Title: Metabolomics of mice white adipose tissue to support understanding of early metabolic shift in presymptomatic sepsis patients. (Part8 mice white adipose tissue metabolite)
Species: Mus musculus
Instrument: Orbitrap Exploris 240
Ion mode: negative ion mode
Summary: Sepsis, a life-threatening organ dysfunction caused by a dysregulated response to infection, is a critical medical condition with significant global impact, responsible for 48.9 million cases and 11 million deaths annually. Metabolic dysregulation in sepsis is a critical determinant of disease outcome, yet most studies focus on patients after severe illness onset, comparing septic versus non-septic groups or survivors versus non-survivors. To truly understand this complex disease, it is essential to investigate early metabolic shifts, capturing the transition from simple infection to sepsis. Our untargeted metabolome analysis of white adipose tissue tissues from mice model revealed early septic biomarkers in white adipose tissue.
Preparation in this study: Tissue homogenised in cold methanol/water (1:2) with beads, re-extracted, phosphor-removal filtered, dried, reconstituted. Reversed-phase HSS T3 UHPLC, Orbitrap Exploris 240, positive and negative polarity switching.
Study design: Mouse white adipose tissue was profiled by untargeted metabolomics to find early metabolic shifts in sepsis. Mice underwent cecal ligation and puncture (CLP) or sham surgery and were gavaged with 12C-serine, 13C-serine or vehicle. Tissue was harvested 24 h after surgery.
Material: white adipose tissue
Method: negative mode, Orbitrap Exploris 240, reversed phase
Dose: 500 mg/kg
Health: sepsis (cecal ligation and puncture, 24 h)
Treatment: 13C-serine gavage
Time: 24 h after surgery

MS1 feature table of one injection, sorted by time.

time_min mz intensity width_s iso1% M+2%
5.58 445.120 3.4e5 2 - -
5.58 467.933 2.6e5 3 39 -
5.58 302.172 2.6e5 3 - -
5.58 147.045 2.2e5 3 - -
5.58 426.072 2.0e5 3 44 -
5.58 497.064 1.8e5 3 - -
5.58 351.005 1.7e5 3 - -
5.58 555.192 1.5e5 3 - -
5.58 795.365 1.5e5 2 35 -
5.58 431.076 1.2e5 2 - -
5.58 253.968 8.9e4 3 - -
5.58 232.059 8.7e4 3 - -
5.58 308.007 7.9e4 3 - -
5.58 326.993 7.1e4 3 - -
5.58 426.090 6.6e4 3 - -
5.58 297.939 6.5e4 3 - -
5.58 550.111 6.3e4 4 - -
5.58 118.993 5.4e4 124 - -
5.59 489.203 3.1e5 3 19 -
5.59 418.039 2.9e5 3 - -
5.59 542.061 2.9e5 3 34 -
5.59 496.055 1.8e5 3 - -
5.59 244.130 1.6e5 3 - -
5.59 318.010 1.6e5 3 - -
5.59 377.989 1.1e5 3 - -
5.59 254.976 1.1e5 3 - -
5.59 383.116 1.1e5 3 - -
5.59 455.932 1.0e5 4 - -
5.59 312.951 1.0e5 3 - -
5.59 367.960 1.0e5 3 - -
5.59 347.139 1.0e5 3 - -
5.59 354.999 9.1e4 3 - -
5.59 472.078 9.1e4 3 - -
5.59 322.980 9.1e4 3 - -
5.59 280.041 7.1e4 3 - -
5.59 536.284 7.0e4 3 - -
5.59 477.211 6.8e4 3 - -
5.59 297.978 6.0e4 3 - -
5.59 343.199 6.0e4 3 - -
5.59 306.999 5.9e4 3 - -
5.59 374.049 5.9e4 3 - -
5.59 316.963 5.8e4 3 - -
5.59 421.927 5.4e4 3 - -
5.60 392.035 3.8e5 3 16 -
5.60 382.006 2.4e5 3 13 34
5.60 387.237 2.4e5 3 - -
5.60 298.966 1.8e5 4 - -
5.60 359.194 1.6e5 3 - -
5.60 359.230 1.2e5 3 - -
5.60 299.063 1.1e5 3 - -
5.60 376.981 1.1e5 6 - -
5.60 361.105 9.1e4 3 - -
5.60 408.178 8.5e4 2 - -
5.60 288.937 7.7e4 4 - -
5.60 337.008 7.0e4 2 - -
5.60 300.963 6.2e4 3 - -
5.60 630.866 5.0e4 4 - -
5.61 371.977 1.3e5 3 - -
5.61 274.859 6.0e4 31 - -
5.61 539.745 5.3e4 3 - -
5.61 290.934 4.9e4 4 - -
5.62 126.881 2.6e5 7 - -
5.62 286.177 2.2e5 3 - -
5.62 815.441 1.9e5 3 87 -
5.62 123.902 7.5e4 28 - -
5.62 511.793 6.4e4 26 - -
5.62 346.162 5.3e4 5 - -
5.63 258.146 2.7e5 5 13 -
5.63 348.859 1.5e5 77 - -
5.63 304.097 8.0e4 3 - -
5.64 188.986 2.8e5 3 - -
5.64 765.918 8.8e4 3 83 -
5.64 346.047 8.5e4 3 - -
5.64 257.914 8.3e4 12 - -
5.64 686.142 7.7e4 6 32 -
5.64 308.864 6.0e4 35 - -
5.64 336.018 5.0e4 3 - -
5.65 288.157 1.2e5 3 - -
5.65 470.226 8.2e4 3 - -
5.65 332.183 6.2e4 3 - -
5.65 402.150 5.2e4 3 - -
5.65 465.787 5.1e4 28 - -
5.66 302.136 1.3e5 3 - -
5.66 357.214 1.3e5 3 - -
5.66 415.231 1.2e5 3 - -
5.66 330.167 8.7e4 3 - -
5.66 163.941 5.6e4 30 - -
5.68 317.126 1.9e5 3 - -
5.68 424.058 1.6e5 3 - -
5.68 414.029 1.2e5 3 - -
5.68 302.172 1.2e5 3 - -
5.68 316.188 9.4e4 3 - -
5.68 316.151 8.8e4 4 - -
5.68 404.000 8.5e4 3 40 -
5.68 393.128 8.5e4 3 - -
5.68 379.060 6.4e4 3 - -
5.69 187.109 2.4e5 3 - -
5.69 396.127 2.3e5 3 21 -
5.69 306.008 2.2e5 3 - -
5.69 316.036 2.1e5 3 - -
5.69 344.183 1.2e5 3 - -
5.69 341.984 1.1e5 3 - -
5.69 376.155 1.0e5 3 - -
5.69 331.113 9.7e4 3 - -
5.69 528.269 8.5e4 3 - -
5.69 947.604 8.1e4 3 - -
5.69 473.298 7.4e4 3 - -
5.69 308.005 7.1e4 3 - -
5.69 343.981 6.7e4 3 - -
5.69 399.273 6.3e4 3 - -
5.70 272.162 1.1e5 3 - -
5.70 360.178 1.1e5 3 - -
5.70 329.183 5.4e4 3 - -
5.71 183.848 1.4e5 30 - -
5.71 435.236 1.1e5 2 - -
5.71 692.338 7.3e4 3 - -
5.71 339.838 6.6e4 31 - -
5.71 400.257 6.0e4 3 - -
5.71 602.316 5.9e4 3 - -
5.72 170.871 2.4e5 34 - -
5.72 332.183 1.7e5 3 - -
5.72 172.868 1.6e5 34 - -
5.72 185.845 9.3e4 12 - -
5.72 170.833 8.8e4 13 - -
5.72 815.391 5.1e4 4 56 -
5.73 231.135 1.8e5 3 - -
5.73 346.162 1.6e5 3 18 -
5.73 530.130 1.3e5 3 - -
5.73 172.830 5.6e4 17 - -
5.73 380.147 5.6e4 4 - -
5.74 137.899 2.1e5 26 - -
5.74 164.836 1.4e5 32 - -
5.74 389.053 1.3e5 3 - -
5.74 131.035 1.2e5 3 - -
5.74 379.024 9.5e4 3 - -
5.74 368.995 8.0e4 3 - -
5.74 358.123 6.4e4 3 - -
5.74 223.902 5.1e4 11 - -
5.74 344.055 4.9e4 3 - -
5.75 126.881 3.0e5 28 - -
5.75 227.894 2.7e5 12 - -
5.75 229.874 2.4e5 12 - -
5.75 217.866 2.3e5 12 - -
5.75 127.870 2.3e5 13 - -
5.75 207.931 2.1e5 34 - -
5.75 371.266 1.9e5 3 - -
5.75 239.903 1.9e5 58 - -
5.75 128.878 1.7e5 35 - -
5.75 187.861 1.3e5 21 - -
5.75 197.902 1.2e5 12 - -
5.75 645.822 1.1e5 3 77 -
5.75 757.364 1.1e5 3 56 -
5.75 238.858 9.2e4 23 - -
5.75 248.887 9.0e4 28 - -
5.75 193.877 8.8e4 34 - -
5.75 189.858 8.5e4 26 - -
5.75 153.900 8.3e4 33 - -
5.75 197.890 8.3e4 29 - -
5.75 231.871 7.6e4 24 - -
5.75 134.988 7.6e4 26 - -
5.75 352.064 5.7e4 3 - -
5.75 240.855 5.1e4 11 - -
5.77 215.868 3.9e5 12 - -
5.77 125.873 3.5e5 12 - -
5.77 219.845 1.4e5 11 - -
5.77 256.955 1.1e5 35 - -
5.77 205.840 1.0e5 12 - -
5.77 207.837 9.9e4 12 - -
5.77 221.843 9.0e4 12 - -
5.77 361.117 6.0e4 3 - -
5.78 279.135 3.7e5 3 14 -
5.78 424.058 7.6e4 3 - -
5.78 414.029 6.9e4 3 - -
5.78 302.172 6.5e4 3 - -
5.78 168.836 5.7e4 13 - -
5.79 358.198 1.6e5 3 - -
5.79 421.209 1.5e5 3 - -
5.79 349.152 1.1e5 3 - -
5.79 290.115 7.3e4 3 - -
5.80 102.949 3.6e5 11 - -
5.80 342.968 3.4e5 4 - -
5.80 308.989 3.3e5 3 - -
5.80 317.020 3.2e5 3 - -
5.80 526.102 2.8e5 3 - -
5.80 272.024 2.5e5 3 - -
5.80 281.099 2.2e5 3 - -
5.80 318.029 2.2e5 3 - -
5.80 527.110 2.1e5 3 - -
5.80 543.108 2.0e5 3 - -
5.80 344.965 1.9e5 4 - -
5.80 254.080 1.5e5 3 - -
5.80 288.067 1.5e5 3 - -
5.80 417.953 1.3e5 3 - -
5.80 350.172 1.0e5 3 - -
5.80 403.068 1.0e5 3 - -
5.80 454.219 9.3e4 3 - -
5.80 286.091 8.5e4 3 - -
5.80 528.098 7.9e4 3 - -
5.80 244.100 7.9e4 3 - -
5.80 399.225 7.8e4 3 - -
